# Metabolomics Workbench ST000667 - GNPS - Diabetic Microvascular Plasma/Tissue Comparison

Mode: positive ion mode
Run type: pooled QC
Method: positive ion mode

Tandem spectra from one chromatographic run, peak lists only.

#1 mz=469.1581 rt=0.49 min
strong (>30%): 114.8945 370.8545 371.1032 371.1291 409.1705 451.1313 463.2724
medium (5-30%): 94.9316 112.8946 176.8761 350.8816 370.8763

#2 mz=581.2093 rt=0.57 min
strong (>30%): 195.0345
medium (5-30%): 116.9668 453.1610 581.2080
weak (<5%): 134.9771 425.1234 453.1807 477.1287

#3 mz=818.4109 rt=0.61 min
strong (>30%): 415.2100 432.2365
medium (5-30%): 119.0853 281.1374 387.1792 404.2050 818.4059
weak (<5%): 135.0791

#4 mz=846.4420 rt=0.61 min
strong (>30%): 415.2091 432.2356
medium (5-30%): 119.0859 135.0804 281.1381 846.4364
weak (<5%): 295.1173 397.1999 413.8820

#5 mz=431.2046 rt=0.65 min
strong (>30%): 119.0843 133.0644 195.0356 279.1253 297.1349 415.2108
medium (5-30%): 105.0740 116.9721 135.0776 135.0861 147.0589 237.0817 414.1993 431.2035

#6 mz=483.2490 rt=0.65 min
strong (>30%): 69.0467 415.2125 483.2430
medium (5-30%): 119.0848 423.2229 466.1736
weak (<5%): 119.1039 135.0694

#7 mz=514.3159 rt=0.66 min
strong (>30%): 514.3147
medium (5-30%): 100.1138 119.0868 415.2069 454.1589
weak (<5%): 83.0875 124.9909 135.0810 185.0132 186.0132 281.1429 454.1840 497.1399 512.6609

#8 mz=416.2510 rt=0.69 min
strong (>30%): 119.0858 120.0891
medium (5-30%): 135.0802 136.0834
weak (<5%): 91.0549 107.0859 117.0693 133.0642 282.1410

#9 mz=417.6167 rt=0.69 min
strong (>30%): 119.0855 120.0889
medium (5-30%): 121.0925 135.0799 136.0832
weak (<5%): 91.0550 133.0646 137.0857 283.1447

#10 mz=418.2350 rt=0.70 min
strong (>30%): 119.0854 120.0890
medium (5-30%): 121.0915 122.0957 133.0648 135.0806 249.1131 267.1250
weak (<5%): 108.0889 136.0848 283.1486 383.1875 400.2067 401.1934

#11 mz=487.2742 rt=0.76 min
strong (>30%): 487.2759
medium (5-30%): 59.0629
weak (<5%): 72.0856 73.0787 485.7210

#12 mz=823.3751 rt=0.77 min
strong (>30%): 437.1929 823.3789
medium (5-30%): 409.1677 453.1675 454.1723 455.1673
weak (<5%): 392.2528

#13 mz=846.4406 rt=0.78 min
strong (>30%): 415.2101
medium (5-30%): 119.0860 281.1385 432.2370 846.4401
weak (<5%): 135.0807 397.1995

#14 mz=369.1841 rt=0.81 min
strong (>30%): 313.1191 369.1815
medium (5-30%): 83.0502 175.0143 227.0475 257.0563
weak (<5%): 55.0569

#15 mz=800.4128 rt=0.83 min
strong (>30%): 369.1821 415.2106
medium (5-30%): 119.0862 281.1377 313.1197 386.2072 432.2360 800.4094
weak (<5%): 135.0804

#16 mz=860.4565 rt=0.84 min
strong (>30%): 429.2265 446.2494
medium (5-30%): 119.0859 415.2120 860.4554
weak (<5%): 133.1006 281.1355 295.1541 432.2434 474.2639

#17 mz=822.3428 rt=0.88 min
strong (>30%): 407.1834 408.1859 437.1917 438.1969 453.1683 454.1693
medium (5-30%): 407.1365 408.1404
weak (<5%): 407.2865 408.2881 408.3074 415.2027 423.1620 478.3152

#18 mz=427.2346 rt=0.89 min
strong (>30%): 59.0630 427.2337
medium (5-30%): 232.9926
weak (<5%): 119.0872 133.0836 159.0798 284.1711 410.3082

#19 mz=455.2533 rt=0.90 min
strong (>30%): 59.0631 455.2538

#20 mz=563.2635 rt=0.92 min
strong (>30%): 563.2671
medium (5-30%): 59.0626 195.0351 459.1761
weak (<5%): 116.9661 133.0682 423.1486 436.9284 438.1928 503.1295 503.2241 507.0653 527.0770 527.1002

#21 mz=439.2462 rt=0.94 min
strong (>30%): 119.0859 261.1098 439.2479
medium (5-30%): 69.0337 85.0326 111.0414 133.0673 195.0347 214.9586 240.1457 256.9735 258.9524 338.1687 422.3493

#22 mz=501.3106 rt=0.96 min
strong (>30%): 59.0631 119.0847 419.1744 441.1224
medium (5-30%): 135.0803 202.1622 295.0110 319.1945 337.2001 360.2621 360.2751 381.0167 381.1103 415.2154

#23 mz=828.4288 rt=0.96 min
strong (>30%): 372.3094 397.2000 414.2230 415.2117 432.2371 828.4237
medium (5-30%): 119.0852 263.1273 281.1375
weak (<5%): 135.0788 217.1181 295.1128 425.2242 430.2592

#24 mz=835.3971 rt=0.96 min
strong (>30%): 421.1929 437.1897 453.1629 835.4032
medium (5-30%): 421.1422 421.1649 421.2143 421.2281 421.2571 423.1618 433.1945 775.2166 775.4445
weak (<5%): 263.1263

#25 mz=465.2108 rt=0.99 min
strong (>30%): 465.2133
medium (5-30%): 59.0625 385.2921 405.1644
weak (<5%): 69.0478 133.0717 195.0318 227.8795 344.0110 349.1109 405.2083 423.2066 438.9087 448.2030

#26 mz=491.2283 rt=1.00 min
strong (>30%): 491.2308
medium (5-30%): 59.0632
weak (<5%): 119.0863 195.0395 365.1224

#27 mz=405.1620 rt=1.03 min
strong (>30%): 405.1667
medium (5-30%): 133.0646 157.1027 175.0105 187.1090 293.0435 337.1796 349.0948 388.1721 388.1885
weak (<5%): 105.0726 119.0851 159.1158 231.0710

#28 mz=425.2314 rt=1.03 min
strong (>30%): 119.0860 133.0657 159.1148 187.1109 352.0929 366.1451 383.1461 408.1578
medium (5-30%): 159.1293 231.2534 233.1270 282.9685 296.0308 352.1098

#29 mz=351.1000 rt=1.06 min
strong (>30%): 351.0995
medium (5-30%): 193.0641 233.0598 277.0837
weak (<5%): 119.0828 133.0692 203.0845 232.9844 259.0784 277.1020

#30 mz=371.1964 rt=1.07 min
strong (>30%): 59.0624 371.1949
medium (5-30%): 157.1023 185.1308 195.0363 268.2627 315.1357
weak (<5%): 116.9679 119.0848 145.1000 175.0143 221.1539 275.2790 280.1023

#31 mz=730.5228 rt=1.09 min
strong (>30%): 274.2733
medium (5-30%): 415.2137 730.5127
weak (<5%): 119.0869 316.2806 432.2282 432.2423 590.3091

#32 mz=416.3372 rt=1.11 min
strong (>30%): 119.0850 399.2038 416.3351
medium (5-30%): 85.0296 120.0887 133.0646 135.0782 136.0832 175.0577 264.1294 265.1340 343.1290 399.2524
weak (<5%): 287.0653

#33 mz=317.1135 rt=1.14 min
strong (>30%): 256.9662 282.2543 317.1177
medium (5-30%): 81.0691 98.9770 178.9828 196.9154 246.2264 264.2406 300.2649
weak (<5%): 83.0818 133.1003 196.9576 254.2552

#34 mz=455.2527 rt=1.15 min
strong (>30%): 59.0627 455.2531
weak (<5%): 395.0191

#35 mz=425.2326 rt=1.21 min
strong (>30%): 85.0305 133.0635 159.1172 187.1104 291.1600
medium (5-30%): 99.0423 119.0847 141.0887 145.1032 233.1198 264.2413 320.9267 365.1820 408.1487

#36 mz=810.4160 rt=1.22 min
strong (>30%): 397.2007
medium (5-30%): 263.1281 616.1730
weak (<5%): 207.1004 414.2273 793.5344 810.4149

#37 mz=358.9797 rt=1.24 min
strong (>30%): 358.9776
medium (5-30%): 88.0208 116.0530 136.9326 229.9701 238.9967 239.9688 256.9662 298.9474 342.1012
weak (<5%): 59.9922 207.0930 257.0086 299.0190

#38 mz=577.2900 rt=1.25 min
strong (>30%): 577.2827
medium (5-30%): 59.0619 195.0361 419.1794 456.9501 517.1605
weak (<5%): 281.1530 374.9333 435.1393 454.9521

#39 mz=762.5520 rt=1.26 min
strong (>30%): 568.3391 762.5591
medium (5-30%): 184.0753 243.2303 591.3547 702.2374 745.5429
weak (<5%): 177.1237 287.2538 287.2701 366.3043 466.2186

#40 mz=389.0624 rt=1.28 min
strong (>30%): 116.9678 195.0354
medium (5-30%): 134.9800 371.0514 389.0611
weak (<5%): 152.9857 329.0029

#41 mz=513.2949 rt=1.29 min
strong (>30%): 513.2942
medium (5-30%): 59.0630 319.1607 453.1627
weak (<5%): 408.9837 453.1837 454.2343

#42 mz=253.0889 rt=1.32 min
strong (>30%): 59.0626 116.9678 195.0347
medium (5-30%): 152.9874 253.0882
weak (<5%): 88.9373 114.9513 134.9784

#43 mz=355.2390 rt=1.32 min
strong (>30%): 59.0623 355.2364
medium (5-30%): 166.0767 187.1150 243.0706 253.9820 294.9294 299.1373
weak (<5%): 93.0753 199.0735 255.1349 321.3156

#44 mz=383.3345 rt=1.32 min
strong (>30%): 325.2273 383.3325
medium (5-30%): 59.0624 133.0638 231.0987 249.1120 325.2825
weak (<5%): 119.0877 130.9336 157.0992 176.1070 187.1121 340.9957 366.2924

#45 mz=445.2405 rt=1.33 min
strong (>30%): 59.0629 445.2343
medium (5-30%): 315.0047 341.0031 384.9062
weak (<5%): 296.9956 301.1435

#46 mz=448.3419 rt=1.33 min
strong (>30%): 431.1732 448.3413
medium (5-30%): 223.0515 279.1128 319.0505 375.1131
weak (<5%): 85.0291 271.2048 335.1734

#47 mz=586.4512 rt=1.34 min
strong (>30%): 586.4498
medium (5-30%): 133.0851 415.2507 569.4205
weak (<5%): 89.0614 177.1116 184.0666 221.1340 268.0818 287.2548 345.0900 382.1508 383.1553 513.2716

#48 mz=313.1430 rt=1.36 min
strong (>30%): 91.0564 149.0240
medium (5-30%): 119.0888 205.0871 205.1045
weak (<5%): 98.9794 121.0268

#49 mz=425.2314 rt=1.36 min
strong (>30%): 133.0660 291.1586
medium (5-30%): 99.0458 135.0805 141.0909 142.9325 172.9812 177.1269 231.1025 233.1226 298.9632 364.9669 425.2344
weak (<5%): 407.3335

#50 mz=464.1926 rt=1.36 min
strong (>30%): 391.1081 447.1705
medium (5-30%): 161.0369 179.0471 335.0479 362.2206 362.7292 371.2343 464.1958
weak (<5%): 241.0666 259.0159 391.1395 447.1112

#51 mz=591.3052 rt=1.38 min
strong (>30%): 591.3083
medium (5-30%): 59.0612 195.0358 393.0881 447.2686 448.2615 449.1468 573.4042 574.4033
weak (<5%): 116.9636 221.1235 292.2314 533.3442 574.2349

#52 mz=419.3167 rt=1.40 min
strong (>30%): 89.0574 149.0233 318.1971 326.7040 419.3164
medium (5-30%): 133.0877 177.1101 272.9140 298.9522 298.9808 316.9679 358.9674 358.9981 410.7990

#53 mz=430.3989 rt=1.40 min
strong (>30%): 59.0629 430.3983
medium (5-30%): 119.0822 413.2285 413.2520
weak (<5%): 85.0292 133.0695 185.1175 237.0553 244.9999 279.1169 279.1523 370.2246 372.0490

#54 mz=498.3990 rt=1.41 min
strong (>30%): 327.2031 481.3697 498.3964
medium (5-30%): 89.0615 133.0852 177.1128 184.0719 185.0762
weak (<5%): 186.0796 221.1391 243.2325 372.9741 439.2427 453.2485

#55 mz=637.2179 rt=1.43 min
strong (>30%): 637.2179
medium (5-30%): 59.0627 195.0365
weak (<5%): 116.9748 516.8782 574.2630

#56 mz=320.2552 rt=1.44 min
strong (>30%): 98.9730 140.0011 159.0763 302.2148 303.1393 303.1872 303.2376
medium (5-30%): 59.0618 141.0758 158.9900 200.0655 200.9775 219.0590 241.2041

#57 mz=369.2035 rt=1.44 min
strong (>30%): 119.0847 327.0810 369.2048
medium (5-30%): 172.1358 228.0947 267.1630 268.1543 268.1680 286.1696 313.1232 351.2880
weak (<5%): 91.0524 133.0659 309.1956

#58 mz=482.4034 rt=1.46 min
strong (>30%): 283.1769 465.1783 482.3979
medium (5-30%): 133.0874 177.1134 195.1275 235.1509 363.2424 387.1870 422.3215 433.1443 433.1609 465.2145 465.3720

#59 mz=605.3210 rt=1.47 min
strong (>30%): 605.3214
medium (5-30%): 59.0629 217.0175 411.0449
weak (<5%): 195.0352 413.1964 425.1539 443.1583 485.0975 485.1729 501.1035 545.1467 547.2697 561.1389

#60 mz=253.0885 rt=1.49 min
strong (>30%): 59.0627 116.9678 195.0351
medium (5-30%): 134.9789 253.0872
weak (<5%): 88.9381 114.9517 152.9874

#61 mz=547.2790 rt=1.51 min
strong (>30%): 547.2769
medium (5-30%): 59.0626 195.0348 383.1398 425.1454 530.3747
weak (<5%): 116.9678 119.0852 133.0841 184.0703 427.0121 443.1711 487.0322 529.3677

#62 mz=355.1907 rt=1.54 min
strong (>30%): 59.0629 159.1193 355.1879
medium (5-30%): 55.0592 59.0786 119.0841 119.0935 130.9323 133.0661 151.9075 234.9954 250.9983 255.1281 299.1642

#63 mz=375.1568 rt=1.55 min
strong (>30%): 142.0775 157.1021 173.0558 274.9701 314.9895 375.1575
medium (5-30%): 115.0518 194.9207 195.0321 216.9459 221.1359 225.0931 229.9473 256.9674

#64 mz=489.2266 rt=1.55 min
strong (>30%): 489.2291
medium (5-30%): 59.0619 105.0704 105.0767 116.9679 195.0314 237.0900
weak (<5%): 59.0710 119.0491 133.0881

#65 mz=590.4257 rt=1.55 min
strong (>30%): 573.3920 590.4208
medium (5-30%): 291.2287 493.4141 493.4324
weak (<5%): 89.0631 133.0857 165.0867 177.1082 396.0627 447.2515 470.1401 531.2598 573.2502

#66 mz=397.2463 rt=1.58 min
strong (>30%): 59.0621 216.9489 256.9663 397.2491
medium (5-30%): 119.0870 133.0589 135.0777 149.0245 207.1014 271.1528 274.9746 295.0406 316.9898 380.2021

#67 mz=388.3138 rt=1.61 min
strong (>30%): 59.0626 111.0479 129.0533 259.1848 371.2315 371.3185
medium (5-30%): 57.0763 71.0891 147.0691 241.1810 286.9131 371.1588

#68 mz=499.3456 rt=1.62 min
strong (>30%): 499.3485
medium (5-30%): 104.1084 184.0727 185.0773 186.0774 250.9846 457.1500 481.3413
weak (<5%): 124.9971 187.0893 310.3124 358.9467 431.2140 496.3328

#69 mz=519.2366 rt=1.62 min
strong (>30%): 459.2480 460.2534 519.2335
medium (5-30%): 59.0622 104.1080 146.9796 314.2813 414.9387 462.9426
weak (<5%): 313.2758

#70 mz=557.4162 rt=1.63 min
strong (>30%): 133.0857 371.2263 372.2300
medium (5-30%): 89.0604 134.0885 177.1124 178.1154 221.1331 328.2064 540.4171
weak (<5%): 265.1670 283.1745 284.1785 327.1995

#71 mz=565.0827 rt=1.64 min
strong (>30%): 371.0545
medium (5-30%): 195.0342 311.0002 329.0066 565.0770
weak (<5%): 116.9668 268.9484 294.9939

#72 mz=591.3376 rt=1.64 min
strong (>30%): 533.3475 591.3377
medium (5-30%): 59.0637 195.0358 237.0938 531.2021
weak (<5%): 119.0916 253.0856 253.1039 373.2103 449.1424 487.1505 511.4024

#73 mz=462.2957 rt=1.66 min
strong (>30%): 445.1886 462.2953
medium (5-30%): 290.2829 308.2945 389.1257 444.2850
weak (<5%): 223.0492 247.2448 271.2051 279.1140 333.0599 335.1756 388.2618 434.1572

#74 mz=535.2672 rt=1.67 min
strong (>30%): 535.2701
medium (5-30%): 59.0624
weak (<5%): 183.0420 195.0357 341.2651 414.9595 435.1720 473.1529 475.2185 475.2673 475.2992 476.2183 477.2138 494.1319

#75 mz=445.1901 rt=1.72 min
strong (>30%): 445.1906
medium (5-30%): 223.0508 279.1144 333.0604 389.1269
weak (<5%): 213.1630 241.0630 243.1784 257.0308 271.2097 297.1275 335.1790 389.1495 429.0845

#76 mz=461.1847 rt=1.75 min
strong (>30%): 433.1509 461.1835
medium (5-30%): 223.0547 252.9432 299.1887 340.9694 341.1192 341.2024 377.0852 401.1348 401.1540 405.1229 405.1515 419.1575

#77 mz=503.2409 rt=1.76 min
strong (>30%): 503.2421
medium (5-30%): 59.0624 105.0685 119.0865 338.9618 340.2856 420.9798 442.9955
weak (<5%): 83.0496 120.9676 134.0650 195.0409 309.1285

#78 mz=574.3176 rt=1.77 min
strong (>30%): 119.0856 557.2899 574.3165
medium (5-30%): 271.1352 289.1438 421.2051 423.2148 539.2766
weak (<5%): 133.0630 171.0448 355.1143 403.1972 437.2022 513.1859

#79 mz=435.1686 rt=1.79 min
strong (>30%): 229.0011 435.1638
medium (5-30%): 117.0105 147.0195 165.0309 183.0418 256.9585 314.9868 374.9373 379.1000
weak (<5%): 129.0097 195.0396 417.1514

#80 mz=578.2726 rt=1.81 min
strong (>30%): 457.2028 475.2134 518.2513
medium (5-30%): 192.9573 433.1602 543.2701 578.2698
weak (<5%): 104.1073 119.0884 136.9277 473.7057 477.2201 517.1436 536.2582

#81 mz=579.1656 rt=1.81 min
strong (>30%): 549.1566 579.1593
medium (5-30%): 117.0093 279.1160 385.2856 457.1904 458.2031 475.2151 476.2205 519.2429 519.2654
weak (<5%): 385.2770 473.1688 475.1450

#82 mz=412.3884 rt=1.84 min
strong (>30%): 59.0622 412.3869
medium (5-30%): 149.0209 217.0129 218.0231 232.9905 250.9946 395.2190 395.2801 395.3212
weak (<5%): 115.0776 195.0421 352.0426 352.2121

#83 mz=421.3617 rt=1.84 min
strong (>30%): 59.0626 421.3643
medium (5-30%): 172.9422 256.9988 275.0120 361.1718 361.1906
weak (<5%): 149.0230 240.9807 257.0187 259.0000 305.1270 326.0458 338.9665

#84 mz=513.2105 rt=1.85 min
strong (>30%): 457.1492 513.2164
medium (5-30%): 195.0340 250.9839 393.1790
weak (<5%): 116.9671 184.0736

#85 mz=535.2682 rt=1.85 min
strong (>30%): 341.2688 535.2681
medium (5-30%): 59.0634 518.2536 518.2785
weak (<5%): 119.0861 120.0898 195.0311 256.9689 363.1725 414.9518 432.9832 475.1944 475.2836

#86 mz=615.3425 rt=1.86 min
strong (>30%): 415.2515 615.3439
medium (5-30%): 59.0629 89.0605 133.0850 177.1120 416.2542
weak (<5%): 134.0886 178.1155 221.1367 327.2073 371.2282 597.4534 598.4616

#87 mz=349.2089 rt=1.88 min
strong (>30%): 221.1277 236.1524 349.2070
medium (5-30%): 107.0868 135.0800 145.0937 195.0313 220.1226 223.1507 235.1489 266.9747 307.9767 332.1537
weak (<5%): 314.1364

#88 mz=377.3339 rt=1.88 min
strong (>30%): 59.0622 256.9643 274.9751 377.3286
medium (5-30%): 98.9773 316.9889 317.0191
weak (<5%): 214.9500 292.9789 319.1893 319.1969 341.2080

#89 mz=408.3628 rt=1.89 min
strong (>30%): 408.3644
medium (5-30%): 59.0655 149.0211 195.0461 195.1197 391.3031 391.3329 391.3487
weak (<5%): 116.9680 195.0378 209.1015 348.1856

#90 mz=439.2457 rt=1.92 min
strong (>30%): 319.1947 439.2471
medium (5-30%): 133.0636 135.0822 207.1018 263.1270 305.1807 337.2069 379.2157
weak (<5%): 119.0861 133.1022 149.0954 159.1141 285.2987

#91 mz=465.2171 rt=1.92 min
strong (>30%): 220.1247 235.1466 237.1632 331.1460
medium (5-30%): 119.0850 131.0878 197.0729 223.1490 259.0109 281.1104 299.1201 313.1308 409.1178 465.2121
